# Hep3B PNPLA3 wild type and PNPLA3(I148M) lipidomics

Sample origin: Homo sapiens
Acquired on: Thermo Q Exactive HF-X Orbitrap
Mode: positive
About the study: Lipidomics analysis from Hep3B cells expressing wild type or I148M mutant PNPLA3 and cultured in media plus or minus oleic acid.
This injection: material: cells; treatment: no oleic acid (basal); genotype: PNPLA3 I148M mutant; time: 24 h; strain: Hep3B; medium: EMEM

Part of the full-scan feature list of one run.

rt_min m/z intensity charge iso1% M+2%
21.26 213.447 2.1e6 - - -
21.26 1728.605 1.2e6 - - -
21.27 860.124 5.7e6 - - -
21.27 845.570 5.7e6 - - -
21.27 846.560 3.4e6 - - -
21.27 861.143 3.2e6 - - -
21.27 213.202 2.4e6 - - -
21.27 1504.395 2.0e6 - - -
21.27 980.864 1.6e6 1 87 -
21.27 213.453 1.6e6 - - -
21.29 214.387 2.3e6 - - -
21.29 994.879 1.2e6 - - -
21.29 1528.404 1.1e6 - - -
21.30 1237.155 5.8e6 1 76 38
21.30 1449.355 3.7e6 1 98 54
21.30 1315.202 3.6e6 1 114 57
21.30 671.574 3.0e6 - - -
21.30 910.793 2.1e6 - - -
21.30 825.773 1.5e6 - - -
21.30 1887.745 1.2e6 - - -
21.32 614.587 4.2e6 - - -
21.32 1859.725 3.6e6 1 118 95
21.32 1194.112 3.5e6 1 105 46
21.32 1216.095 2.2e6 1 75 -
21.32 257.226 2.1e6 - - -
21.32 243.211 2.1e6 - - -
21.32 1833.709 1.9e6 1 152 95
21.32 215.179 1.3e6 - - -
21.32 259.242 1.2e6 - - -
21.32 247.242 1.1e6 - - -
21.32 229.195 1.1e6 - - -
21.32 203.179 1.1e6 - - -
21.32 367.285 7.3e5 - - -
21.32 285.242 7.2e5 - - -
21.33 1289.188 6.0e6 1 91 54
21.33 1813.652 2.7e6 - - -
21.33 968.864 2.4e6 1 69 -
21.33 1341.218 1.7e6 - - -
21.33 1268.126 1.2e6 1 70 -
21.33 273.257 1.1e6 - - -
21.33 681.483 9.8e5 - - -
21.33 902.817 9.1e5 - - -
21.33 364.342 5.1e5 - - -
21.35 383.367 2.2e6 1 36 -
21.35 850.784 2.1e6 - - -
21.35 697.589 1.9e6 1 58 -
21.35 1252.175 1.6e6 - - -
21.35 744.666 1.4e6 - - -
21.35 1343.225 1.2e6 - - -
21.35 1251.171 1.1e6 - - -
21.35 504.041 9.5e5 - - -
21.35 925.761 9.0e5 - - -
21.35 917.834 7.9e5 - - -
21.35 987.834 7.5e5 - - -
21.35 1754.622 6.5e5 1 68 -
21.35 822.754 6.4e5 - - -
21.35 509.475 5.5e5 - - -
21.36 954.847 1.6e6 1 59 -
21.36 949.818 1.4e6 - - -
21.36 645.581 1.0e6 - - -
21.36 739.573 8.6e5 - - -
21.36 1303.202 6.1e5 1 121 -
21.38 723.601 6.2e6 1 50 -
21.38 890.817 3.2e6 1 50 -
21.38 1032.894 3.1e6 1 81 -
21.38 939.778 2.3e6 1 82 32
21.38 974.873 2.0e6 1 71 31
21.38 935.803 1.8e6 1 59 -
21.38 383.330 1.3e6 - - -
21.38 1367.233 1.2e6 1 105 60
21.38 226.951 7.1e5 - - -
21.38 617.550 6.1e5 - - -
21.39 961.818 1.6e6 1 62 36
21.39 862.822 1.2e6 1 63 -
21.39 1393.247 5.6e5 1 113 -
21.41 619.566 4.2e6 1 40 -
21.41 864.800 2.8e6 1 60 -
21.41 942.849 2.1e6 1 60 -
21.41 1793.645 1.2e6 1 109 51
21.41 732.550 9.8e5 - - -
21.41 211.133 7.8e5 - - -
21.41 746.563 7.2e5 - - -
21.42 948.857 4.8e6 1 66 24
21.42 913.762 4.6e6 1 67 26
21.42 591.534 2.6e6 1 47 -
21.42 1767.634 1.4e6 1 135 108
21.42 644.494 7.9e5 - - -
21.42 1277.187 7.0e5 - - -
21.42 1567.435 6.1e5 - - -
21.42 1013.849 5.9e5 1 75 -
21.42 743.677 5.6e5 - - -
21.42 1542.422 5.5e5 - - -
21.42 659.513 5.4e5 - - -
21.44 836.806 2.5e6 1 57 -
21.44 563.539 1.4e6 1 39 -
21.44 1000.899 9.0e5 - - -
21.44 639.582 7.8e5 - - -
21.44 223.204 5.1e5 - - -
21.44 1004.956 4.8e5 - - -
21.45 1034.910 3.7e6 1 94 36
